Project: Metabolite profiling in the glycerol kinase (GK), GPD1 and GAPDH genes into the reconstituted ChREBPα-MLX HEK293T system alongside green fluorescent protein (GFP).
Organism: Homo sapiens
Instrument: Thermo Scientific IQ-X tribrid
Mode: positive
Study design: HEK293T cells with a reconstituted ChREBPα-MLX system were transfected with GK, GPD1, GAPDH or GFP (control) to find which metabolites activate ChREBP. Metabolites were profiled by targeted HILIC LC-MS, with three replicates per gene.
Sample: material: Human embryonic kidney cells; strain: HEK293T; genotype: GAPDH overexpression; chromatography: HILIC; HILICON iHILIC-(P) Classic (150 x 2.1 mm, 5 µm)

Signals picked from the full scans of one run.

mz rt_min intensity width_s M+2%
232.154 3.92 1.1e8 15 1
136.062 3.92 6.3e6 8 2
98.071 3.92 1.9e6 6 -
124.087 3.92 1.7e6 6 -
103.087 3.92 9.2e5 6 -
180.102 3.94 1.2e6 12 -
215.139 3.97 4.3e6 8 -
114.066 3.99 5.3e7 11 -
227.125 3.99 7.0e6 9 -
115.070 3.99 2.5e6 11 -
328.140 3.99 1.9e6 11 2
352.166 4.10 1.6e6 6 -
240.110 4.15 3.2e6 13 5
241.102 4.15 1.8e6 12 -
515.161 4.15 7.8e5 9 16
477.206 4.17 5.0e6 9 8
277.062 4.17 4.3e6 12 9
261.088 4.20 2.0e6 12 4
166.073 4.22 2.5e6 9 1
171.113 4.25 2.4e6 19 -
104.071 4.25 1.8e6 18 -
217.119 4.25 1.0e6 13 -
197.129 4.25 7.4e5 9 -
228.099 4.27 1.2e7 19 1
294.155 4.27 3.2e6 12 2
276.145 4.27 7.1e5 15 -
207.113 4.30 1.3e6 12 -
158.118 4.35 2.3e7 12 -
219.098 4.37 1.5e7 9 1
257.054 4.37 3.1e6 9 7
198.088 4.37 3.1e6 9 -
241.080 4.37 2.3e6 9 -
130.050 4.37 1.5e6 18 -
202.071 4.40 1.0e6 9 -
173.129 4.42 1.9e6 13 -
218.139 4.45 1.1e8 12 -
239.106 4.45 3.6e7 22 -
166.086 4.52 2.3e8 10 -
120.081 4.52 7.2e7 10 -
219.142 4.52 1.2e7 12 1
121.084 4.52 6.1e6 10 -
149.060 4.52 3.5e6 10 -
404.186 4.52 2.6e6 12 -
131.049 4.52 1.8e6 10 -
103.054 4.52 1.7e6 10 -
218.149 4.52 8.4e5 9 -
167.083 4.52 8.2e5 10 -
218.126 4.52 7.9e5 12 -
141.066 4.54 3.9e6 27 -
189.087 4.54 2.0e6 7 -
229.155 4.59 1.0e6 12 -
104.071 4.69 1.3e6 21 -
144.102 4.72 6.4e6 11 -
178.087 4.72 5.8e6 9 -
112.051 4.74 8.4e6 11 1
232.155 4.74 2.1e6 6 -
250.081 4.74 8.1e5 6 -
455.189 4.77 1.7e6 9 4
157.061 4.77 8.9e5 11 -
76.076 4.80 1.3e6 9 -
241.080 4.85 8.9e5 23 -
148.097 4.85 8.7e5 8 -
106.086 4.87 4.1e6 8 -
194.049 4.87 8.0e5 12 4
130.087 4.90 1.7e6 9 8
212.095 4.95 3.0e6 50 -
120.081 4.95 7.7e5 8 -
257.054 4.98 1.3e6 17 7
370.201 4.98 9.4e5 8 -
159.113 4.98 8.8e5 9 -
132.102 5.00 1.5e8 9 -
86.097 5.00 4.0e7 8 -
162.076 5.00 1.4e7 8 1
133.105 5.00 1.1e7 9 -
87.100 5.00 2.4e6 9 -
339.338 5.03 2.7e6 15 3
132.105 5.03 2.6e6 6 24
262.165 5.03 2.2e6 14 -
118.090 5.03 1.5e6 14 -
132.109 5.03 1.2e6 6 -
257.147 5.08 9.0e5 6 -
118.086 5.10 1.7e8 12 -
235.166 5.10 2.2e7 9 1
119.090 5.10 1.1e7 11 -
118.089 5.13 1.6e6 9 -
321.202 5.15 3.6e6 6 -
118.092 5.15 9.8e5 8 -
204.123 5.18 3.3e8 6 1
145.050 5.18 1.6e6 6 -
205.121 5.18 1.5e6 8 -
85.029 5.18 1.2e6 6 -
141.066 5.20 1.2e6 20 -
186.113 5.20 1.0e6 8 -
86.096 5.26 4.5e7 6 -
132.105 5.26 2.0e6 5 -
132.108 5.26 1.1e6 15 -
150.058 5.28 5.2e6 5 -
132.107 5.28 1.5e6 9 -
152.057 5.28 8.0e5 8 -
132.102 5.31 1.4e8 12 -
133.105 5.31 1.0e7 12 1
86.097 5.33 4.6e7 6 -
132.097 5.33 9.8e5 9 -
150.058 5.41 6.8e7 12 5
228.100 5.41 1.7e7 15 -
133.032 5.41 1.3e7 12 5
104.053 5.41 7.5e6 11 4
148.043 5.41 2.7e6 9 14
171.113 5.41 1.3e6 43 -
166.053 5.41 1.3e6 9 4
102.055 5.41 9.1e5 9 10
217.119 5.46 8.5e5 12 -
189.087 5.49 6.3e6 11 1
177.069 5.49 1.8e6 9 5
172.061 5.49 1.5e6 11 -
213.124 5.49 1.4e6 21 -
211.069 5.49 1.3e6 8 -
187.108 5.49 1.2e6 11 -
248.150 5.51 5.7e6 9 1
186.113 5.54 1.6e6 9 7
112.051 5.59 2.2e6 9 -
138.055 5.59 1.0e6 15 -
205.097 5.61 2.2e7 12 1
188.071 5.61 1.3e7 12 -
130.050 5.61 3.8e6 11 -
159.092 5.61 3.1e6 12 -
243.053 5.61 1.9e6 11 7
244.093 5.61 1.4e6 9 -
205.083 5.64 2.1e6 15 1
160.108 5.66 1.8e6 8 -
104.071 5.69 4.8e6 9 -
170.118 5.69 7.9e5 9 -
178.087 5.71 3.6e6 8 -
280.140 5.79 2.2e6 12 1
232.118 5.79 1.4e6 16 -
150.059 5.79 1.4e6 9 -
262.129 5.79 8.9e5 12 -
157.061 5.82 7.4e6 9 -
713.068 5.84 2.2e6 8 77
711.071 5.84 1.8e6 8 -
258.109 5.84 1.3e6 8 -
717.062 5.84 9.6e5 8 39
709.074 5.84 9.2e5 8 -
204.135 5.84 7.3e5 11 -
194.048 5.87 1.5e7 9 5
166.073 5.87 5.0e6 8 1
148.097 5.87 2.4e6 11 -
135.065 5.87 1.2e6 8 -
146.027 5.87 1.2e6 9 2
176.038 5.87 1.2e6 9 -
153.076 5.87 1.0e6 6 -
99.044 5.87 1.0e6 8 -
117.055 5.87 9.2e5 9 -
158.027 5.87 7.6e5 9 -
175.058 5.90 7.1e5 5 -
72.081 5.92 1.0e7 6 -
72.081 5.95 1.8e7 6 -
212.095 5.95 1.2e7 29 1
118.086 5.97 8.3e7 9 -
119.090 5.97 5.1e6 9 -
130.086 5.97 3.7e6 8 -
218.114 5.97 8.0e5 8 -
72.081 6.00 2.2e7 8 -
70.065 6.00 1.1e6 5 -
240.109 6.00 1.0e6 9 -
327.159 6.07 9.9e5 5 -
116.071 6.12 1.8e9 9 -
194.048 6.12 2.4e6 7 -
322.055 6.12 1.3e6 6 -
115.742 6.12 1.1e6 7 -
116.071 6.15 9.4e8 6 1
117.074 6.15 1.1e8 7 1
70.065 6.15 9.4e7 7 -
114.066 6.15 3.2e6 7 -
368.167 6.15 2.6e6 9 -
127.050 6.15 1.9e6 7 -
231.134 6.15 1.3e6 7 -
144.982 6.15 1.2e6 16 -
86.096 6.15 1.1e6 9 -
204.123 6.15 1.0e6 12 -
131.081 6.17 2.3e6 6 -
130.086 6.17 1.9e6 7 -
250.051 6.17 1.2e6 10 -
146.980 6.17 8.6e5 7 -
278.065 6.17 8.4e5 12 -
70.065 6.22 2.5e7 6 -
157.097 6.22 6.3e6 12 -
170.093 6.24 1.4e7 6 -
212.095 6.24 7.5e6 10 5
156.102 6.24 2.1e6 6 -
304.133 6.24 1.2e6 6 -
124.087 6.24 8.1e5 10 -
180.087 6.27 3.5e6 7 -
277.086 6.27 2.7e6 10 -
127.039 6.27 1.5e6 6 -
145.050 6.27 1.4e6 6 -
198.098 6.27 1.0e6 6 -
219.027 6.27 1.0e6 7 -
234.080 6.27 7.5e5 10 -
203.053 6.29 7.5e5 6 -
204.123 6.31 8.3e5 6 -
173.092 6.34 1.4e6 9 -
713.068 6.37 4.8e6 6 76
711.071 6.37 4.1e6 6 -
717.062 6.37 2.4e6 6 38
709.074 6.37 2.3e6 6 -
224.059 6.37 1.4e6 6 4
177.044 6.37 1.1e6 6 -
179.041 6.37 1.0e6 6 -
499.058 6.37 8.1e5 6 -
218.103 6.39 7.1e5 8 -
362.102 6.52 2.5e6 5 -
129.055 6.52 1.4e6 8 -
159.077 6.52 1.2e6 30 -
350.102 6.52 1.2e6 6 -
279.047 6.52 1.1e6 6 -
289.049 6.52 1.0e6 6 -
130.050 6.52 9.4e5 18 -
344.135 6.52 8.4e5 6 -
298.096 6.52 7.6e5 5 -
162.113 6.55 3.6e8 7 1
182.081 6.55 1.0e8 6 -
165.055 6.55 1.5e7 6 6
170.093 6.55 1.0e7 6 -
136.076 6.55 8.8e6 6 -
247.058 6.55 6.6e6 6 -
189.124 6.55 3.7e6 6 -
428.132 6.55 1.9e6 6 -
123.044 6.55 1.4e6 6 -
163.110 6.55 1.3e6 7 -
103.039 6.55 1.2e6 7 -
380.113 6.55 9.6e5 6 -
198.089 6.55 8.9e5 7 -
147.044 6.55 8.4e5 6 -
119.049 6.55 8.2e5 6 -
285.014 6.55 7.8e5 6 -
90.091 6.55 7.6e5 6 -
132.066 6.57 4.5e6 6 -
114.055 6.57 1.7e6 6 -
174.033 6.57 1.4e6 6 -
146.081 6.57 1.1e6 7 -
344.092 6.57 1.0e6 7 -
148.097 6.57 9.3e5 9 -
275.135 6.57 7.1e5 6 -
205.069 6.60 9.5e5 9 -
213.099 6.62 1.0e6 7 -
263.070 6.65 2.5e6 7 -
166.053 6.65 2.5e6 7 -
133.061 6.65 7.7e5 7 -
282.119 6.67 1.0e7 7 2
178.071 6.67 3.1e6 7 -
262.129 6.67 2.1e6 6 -
252.108 6.67 2.0e6 6 -
147.022 6.67 1.7e6 6 -
146.118 6.70 1.3e8 7 -
349.118 6.70 4.7e7 6 4
160.133 6.70 4.2e7 7 -
144.102 6.70 8.1e6 9 11
310.114 6.70 7.4e6 6 3
274.092 6.70 3.4e6 6 -
292.103 6.70 2.9e6 6 -
348.070 6.70 1.8e6 6 -
264.102 6.70 8.4e5 14 -
104.071 6.72 5.1e6 11 -
129.066 6.72 3.1e6 8 -
118.123 6.72 2.2e6 11 -
304.097 6.72 1.9e6 6 5
322.107 6.72 1.2e6 11 -
102.128 6.72 8.1e5 13 -
148.097 6.77 1.9e6 8 -
87.044 6.77 1.4e6 11 -
293.064 6.77 7.6e5 8 -
118.086 6.80 2.5e7 8 -
175.108 6.80 9.6e6 8 -
100.076 6.80 2.1e6 8 -
213.064 6.80 7.8e5 6 -
176.092 6.82 5.7e6 8 -
151.054 6.82 1.7e6 8 5
156.102 6.82 1.1e6 8 -
132.066 6.82 9.1e5 8 -
228.100 6.85 2.0e7 20 1
117.066 6.85 1.4e7 6 -
189.087 6.85 1.2e7 8 1
284.080 6.85 5.9e6 8 4
229.119 6.85 2.3e6 12 -
171.113 6.85 1.5e6 15 -
131.082 6.85 1.2e6 8 -
295.096 6.85 1.2e6 8 4
233.114 6.85 9.6e5 8 -
250.051 6.85 8.2e5 8 -
90.055 6.87 1.8e6 8 -
102.055 6.90 1.9e6 5 -
204.098 6.92 1.1e6 10 -
108.011 6.92 8.6e5 6 -
143.049 6.92 7.3e5 9 -
126.022 6.95 4.9e7 9 5
251.037 6.95 1.2e7 7 8
501.067 6.95 2.8e6 6 18
626.081 6.95 1.7e6 6 25
376.052 6.95 1.2e6 6 11
245.080 6.97 2.8e6 7 4
495.110 6.97 2.3e6 6 13
620.125 6.97 1.2e6 6 21
745.139 6.97 8.9e5 7 26
120.066 7.00 9.9e7 10 1
102.055 7.00 2.4e7 10 1
74.060 7.00 1.4e7 10 -
121.069 7.00 5.0e6 10 -
103.058 7.00 1.0e6 10 -
84.044 7.00 7.4e5 10 -
212.095 7.05 6.2e6 32 -
385.130 7.05 3.1e6 7 4
252.108 7.05 1.9e6 7 -
234.098 7.05 7.5e5 9 -
188.103 7.07 8.4e6 9 2
120.066 7.10 3.6e7 8 -
318.130 7.10 2.6e6 9 2
343.235 7.12 2.6e6 9 2
172.121 7.12 1.0e6 8 -
250.051 7.12 9.8e5 9 -
102.128 7.12 7.2e5 8 -
291.119 7.15 9.4e5 9 -
309.130 7.17 1.8e7 9 2
347.086 7.17 2.3e6 8 7
272.080 7.17 1.4e6 8 5
250.086 7.17 1.1e6 9 5
331.112 7.17 9.9e5 8 -
147.077 7.20 1.2e6 9 -
208.014 7.20 7.5e5 6 -
132.066 7.22 3.0e7 9 1
339.109 7.22 2.8e6 8 -
86.060 7.22 1.5e6 9 -
90.055 7.22 1.5e6 5 -
72.081 7.22 9.9e5 9 -
170.058 7.25 2.8e7 9 1
325.128 7.27 2.8e6 6 -
238.092 7.27 1.8e6 10 -
251.124 7.27 9.7e5 6 -
258.091 7.27 8.8e5 6 -
156.077 7.30 1.6e8 6 -
288.075 7.30 1.8e7 6 6
110.071 7.30 8.1e6 6 -
114.066 7.30 2.6e6 18 -
138.066 7.30 2.4e6 6 -
157.074 7.30 2.3e6 6 -
118.086 7.30 2.2e6 18 -
247.140 7.30 2.0e6 7 -
270.065 7.30 1.3e6 6 -
377.123 7.30 1.2e6 6 -
132.069 7.30 1.1e6 13 -
251.070 7.30 1.0e6 6 -
268.104 7.30 8.4e5 6 -
575.143 7.30 7.7e5 6 -
111.055 7.30 7.3e5 6 -
90.055 7.32 8.0e7 9 -
132.071 7.32 2.3e6 12 -
301.127 7.32 1.9e6 6 -
666.133 7.37 2.9e6 10 6
132.077 7.40 4.2e8 12 -
263.147 7.40 2.3e7 9 1
133.080 7.40 2.1e7 12 1
133.074 7.40 4.7e6 12 -
525.286 7.40 1.4e6 6 -
170.033 7.40 7.8e5 7 -
90.055 7.42 2.4e7 12 -
389.180 7.44 1.0e7 7 2
515.213 7.44 3.8e6 6 -
296.066 7.44 9.8e5 9 -
258.110 7.47 1.7e8 10 1
110.027 7.47 1.4e7 7 4
104.107 7.47 2.5e6 10 -
92.017 7.47 1.2e6 7 -
284.107 7.47 9.3e5 12 -
162.113 7.49 2.1e7 4 -
182.081 7.49 2.0e6 6 -
348.071 7.49 1.9e6 10 -
280.092 7.49 7.7e5 9 -
129.066 7.54 7.9e7 6 -
83.060 7.54 3.7e6 6 -
179.049 7.54 3.1e6 9 -
362.085 7.54 1.1e6 12 -
308.091 7.57 1.6e8 9 4
615.176 7.57 4.7e6 9 12
77.022 7.57 7.4e5 9 -
133.061 7.59 6.0e6 6 -
101.071 7.59 5.7e6 4 -
346.047 7.61 3.4e6 9 -
236.150 7.61 1.1e6 9 -
330.074 7.61 1.1e6 13 -
147.076 7.64 6.6e8 7 1
130.050 7.64 3.1e8 7 1
148.061 7.64 2.0e8 9 1
148.080 7.64 3.7e7 7 -
84.044 7.64 3.0e7 7 -
102.055 7.64 1.2e7 7 -
114.066 7.64 4.2e6 23 -
131.047 7.64 1.3e6 7 -
321.123 7.64 1.2e6 6 -
375.199 7.64 9.1e5 7 -
134.045 7.64 8.8e5 6 -
